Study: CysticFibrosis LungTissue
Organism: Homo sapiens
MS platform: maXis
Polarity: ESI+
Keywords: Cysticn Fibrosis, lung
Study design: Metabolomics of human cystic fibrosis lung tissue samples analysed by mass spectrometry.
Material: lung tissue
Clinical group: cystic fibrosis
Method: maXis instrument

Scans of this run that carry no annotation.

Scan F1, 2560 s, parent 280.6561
273.1628	15
272.1552	20
261.1674	17
248.1366	20
240.0978	20
240.0334	15
239.1264	20
228.9778	18
226.0128	14
211.9764	18
211.9522	14
210.9637	23
184.0732	100
162.9462	26
158.0397	19
154.9443	16
136.9320	54
131.0033	18
130.0257	24
125.0018	25
118.9207	16
104.1078	48

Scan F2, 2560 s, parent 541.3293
541.3259	47
534.5631	8
519.0048	7
518.7789	7
518.5006	8
518.2833	11
507.5158	8
499.2373	5
498.4962	25
498.2209	8
487.7425	6
486.2703	23
485.2679	100
453.2910	7
386.2834	8
365.9766	9
340.3037	10
340.2776	8
339.2909	18
243.7748	8
239.1439	7
220.0221	8
219.9660	8
198.9589	9
146.9836	15
104.1067	37

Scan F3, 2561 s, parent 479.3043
479.3034	78
477.7700	14
477.2491	23
476.7528	12
476.3171	11
476.2396	13
470.8077	13
462.3056	10
457.7672	10
453.2166	12
445.7416	13
444.1564	13
439.2256	9
422.2232	9
421.2056	21
416.2126	9
405.0110	16
359.7882	13
340.2863	12
339.2964	14
328.9149	9
266.2791	9
240.0928	10
228.9845	9
185.0788	14
184.0738	96
167.9799	29
166.0606	10
124.9960	28
104.1065	100

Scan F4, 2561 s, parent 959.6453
560.3087	7
544.3329	7
524.3980	7
524.3508	9
524.1122	4
523.3638	22
522.3549	100
504.3427	9
258.1064	10
185.0774	4
184.0716	10
104.1070	11

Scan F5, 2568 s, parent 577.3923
577.3929	100
544.3267	4
507.2839	4
451.2138	8
392.3745	7
186.1183	6
184.0764	5
181.0353	6
104.1047	18

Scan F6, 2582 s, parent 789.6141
789.6072	11
787.6083	13
786.5899	29
785.5867	18
603.5241	8
506.3544	7
186.0788	11
185.0770	19
184.0735	100
124.9973	6

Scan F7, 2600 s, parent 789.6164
787.6025	43
786.6960	6
786.6068	33
785.5955	18
725.5623	6
723.0975	8
604.5325	6
603.5494	8
601.5132	8
186.0819	9
185.0758	14
184.0743	100

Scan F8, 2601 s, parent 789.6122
789.6171	15
787.5923	37
786.6091	41
785.5900	10
605.5463	6
604.5529	5
504.3468	10
479.2382	7
185.0742	30
184.0743	100
52.9952	8

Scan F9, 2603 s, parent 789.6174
787.5989	25
786.6030	40
785.5841	17
666.4677	4
605.5423	11
187.0852	6
185.0793	4
184.0737	100
125.0030	7
109.1062	7

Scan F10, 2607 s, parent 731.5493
694.9651	6
496.7895	8
468.3398	4
186.0787	6
185.0708	10
184.0739	100
125.0029	10
104.1029	7

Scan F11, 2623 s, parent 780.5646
780.5635	6
778.5948	5
746.7300	6
389.3179	9
240.2399	6
184.0733	100
184.0328	5
146.9792	5
124.9971	5

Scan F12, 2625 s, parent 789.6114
789.6213	5
787.6082	14
786.6064	23
785.5987	11
765.7023	6
606.5561	7
605.5739	7
603.5291	5
353.2907	5
185.0803	18
184.0735	100
146.9776	6
48.0187	5

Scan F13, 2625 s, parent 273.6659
270.1449	67
269.9064	79
260.9121	72
242.9003	69
234.9476	59
232.9255	62
210.9707	96
203.2330	67
202.9497	68
184.0719	48
180.9557	100
154.9395	53
136.9335	86
119.0870	67

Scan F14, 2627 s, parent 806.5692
806.5698	18
762.5046	3
749.5449	5
748.5248	3
669.6485	6
656.7615	5
626.5286	3
626.4802	3
625.5207	6
623.5084	5
603.5406	3
601.5416	5
556.0476	4
465.2396	5
365.8658	4
252.1772	4
207.9951	3
185.0778	7
184.0731	100
146.9792	15
135.1171	4
104.1076	7
99.0642	4
70.9686	5

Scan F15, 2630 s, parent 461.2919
461.2913	100
459.3300	14
459.2166	20
423.6544	17
394.8175	22
390.2783	22
370.8366	12
329.9052	19
310.3082	35
293.3088	12
292.3033	65

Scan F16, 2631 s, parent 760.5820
760.5759	29
758.5676	17
757.5600	7
756.5292	7
691.7510	7
623.5057	7
575.5144	4
441.7712	7
186.0756	5
185.0766	4
184.0727	100
134.0003	6
125.0029	4
69.9007	7

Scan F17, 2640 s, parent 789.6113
787.5970	9
786.7167	3
786.6002	25
785.5964	7
725.5421	3
552.7257	5
504.3391	5
445.2366	4
186.0812	6
185.0808	12
184.0729	100
124.9969	8

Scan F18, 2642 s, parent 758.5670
758.5703	31
756.5342	22
755.5397	5
754.6017	7
754.5198	8
577.5138	9
568.7039	7
523.2584	4
186.0818	7
185.0719	10
184.0745	100
125.0058	5

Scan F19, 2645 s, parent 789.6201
789.6312	12
787.6100	17
787.5113	6
786.6045	35
786.4965	7
785.5742	11
605.5618	8
601.5048	5
522.3395	5
519.8739	6
186.0832	5
185.0772	21
184.0749	100
125.0008	9

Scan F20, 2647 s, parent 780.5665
780.5565	9
776.5192	5
730.7247	8
719.7007	7
692.6828	7
639.5483	5
389.3062	7
185.0724	5
184.0740	100
146.9808	5

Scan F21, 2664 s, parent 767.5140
767.5167	79
765.5355	11
764.5521	6
763.9989	7
709.5184	9
694.6792	6
693.6085	8
678.4470	8
640.2674	8
624.5165	8
624.4886	8
623.4901	6
605.5330	5
601.5230	5
563.5515	11
523.3968	8
501.7874	8
478.3220	10
339.2799	8
320.2432	6
185.0823	17
184.0746	100
146.9849	6
137.1350	6
120.9681	11

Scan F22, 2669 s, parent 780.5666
780.5654	7
778.5429	13
778.4777	4
637.5684	5
597.4885	4
575.5406	8
185.0926	5
184.0727	100
151.1490	8
146.9862	10
125.0233	7

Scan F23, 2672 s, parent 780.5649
780.5544	15
778.5734	9
776.4645	8
575.5160	7
478.3185	6
390.3092	5
185.0815	15
184.0727	100
146.9848	7

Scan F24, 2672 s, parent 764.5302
764.5213	29
761.5668	27
760.5953	24
760.5527	27
624.5125	12
478.3297	19
185.0738	36
184.0719	100

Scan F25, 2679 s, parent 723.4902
723.4888	100
666.4833	7
663.7406	5
646.8391	5
627.7048	4
584.5338	4
583.5043	8
543.4999	6
542.4865	12
540.4736	4
529.2669	5
364.2610	13
363.2975	4
362.2773	4
361.2706	16
337.2726	6
330.2653	4
279.2779	6
269.2267	3
266.2852	6
226.9020	5
205.1591	5
204.1874	4
187.1047	5
185.1288	8
184.0723	8
175.1472	7
157.1042	4
146.9848	7
145.1025	7
135.1163	7
131.0808	3
129.0559	7
119.0882	5
97.0993	5
97.0682	4

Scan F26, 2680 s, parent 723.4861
723.4827	100
721.0300	3
719.4392	6
666.5073	5
666.4678	5
642.7324	3
625.7236	3
584.5242	4
583.5215	3
543.5114	6
543.4764	4
542.4917	10
540.4709	6
484.2982	3
366.2653	3
365.2635	4
364.2576	8
362.2729	7
361.2696	9
339.3089	6
338.2769	5
337.2747	5
279.2745	4
269.2224	4
266.2830	5
203.1784	7
184.0769	15
173.1282	5
157.1094	3
147.1162	5
146.9836	7
131.0841	6
119.0847	7
107.0874	8
105.0714	7

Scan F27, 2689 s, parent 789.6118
787.5933	17
786.5989	32
785.5665	6
724.4888	6
698.6019	7
651.5437	5
604.5359	4
603.5338	9
341.3153	7
186.0854	13
185.0768	11
184.0735	100
166.0603	6
162.9398	5
125.0035	5

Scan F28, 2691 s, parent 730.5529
730.5515	6
726.5137	6
362.2772	5
339.2943	4
245.1453	5
185.0782	12
184.0739	100
125.0302	5
124.9979	10

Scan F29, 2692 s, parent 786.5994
786.5982	20
784.5861	19
783.5574	5
605.5594	4
603.5207	2
434.3134	3
186.0703	2
185.0791	8
184.0732	100
147.0750	3
146.9869	3

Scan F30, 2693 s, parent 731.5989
731.6093	4
728.5775	2
549.1532	3
478.3435	2
393.3004	3
186.0809	2
185.0738	7
184.0737	100
124.9970	4
106.0865	3

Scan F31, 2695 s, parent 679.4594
679.4599	100
675.9376	1
658.0312	2
612.7198	2
590.3796	1
544.7889	2
353.2785	2
249.1540	2
209.1077	2
184.0699	2

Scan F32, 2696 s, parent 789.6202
789.6268	5
787.5883	21
787.4895	4
786.6013	25
785.5815	12
732.6002	5
605.5377	7
604.5228	4
186.0819	4
185.0750	16
184.0717	100
124.9979	5

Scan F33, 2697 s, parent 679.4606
679.4597	100
677.7393	1
675.4691	1
608.7541	1
590.6567	1
184.0726	1

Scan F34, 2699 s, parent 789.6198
789.6180	12
787.5994	18
786.7234	4
786.6015	29
785.5833	12
678.7149	7
607.5706	5
605.5574	18
603.5394	5
506.3453	6
186.0838	6
185.0839	10
184.0729	100
109.0999	4

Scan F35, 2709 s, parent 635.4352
635.4320	100
524.7985	2
406.7612	2

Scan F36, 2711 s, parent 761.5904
761.5905	11
759.5557	21
758.5651	12
678.7371	6
624.4821	5
185.0749	7
184.0737	100
146.9830	10

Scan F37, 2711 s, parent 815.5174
815.5126	34
813.6579	6
812.6250	3
812.5302	5
772.4830	3
672.5087	5
630.5781	4
628.5352	4
504.3432	5
479.3424	3
478.3308	7
262.0604	4
186.0772	4
185.0802	12
184.0737	100
146.9816	3
124.9980	10
104.1058	6

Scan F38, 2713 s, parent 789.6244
789.6256	20
787.6057	24
787.4011	4
786.6072	28
786.5085	4
785.5651	8
734.5591	4
725.5934	4
723.5681	5
611.7518	5
605.5720	8
604.5267	4
603.5151	4
186.0775	8
185.0779	21
184.0734	100
124.9981	9
121.0988	5

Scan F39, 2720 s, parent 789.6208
789.6123	8
787.6093	14
787.4421	4
786.5939	17
785.6313	5
785.5732	8
756.5636	4
647.4824	4
605.5702	8
478.3205	4
259.1770	6
185.0791	10
184.0733	100
124.9952	3

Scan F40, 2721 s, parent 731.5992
731.5987	2
727.4839	2
185.0748	9
184.0736	100
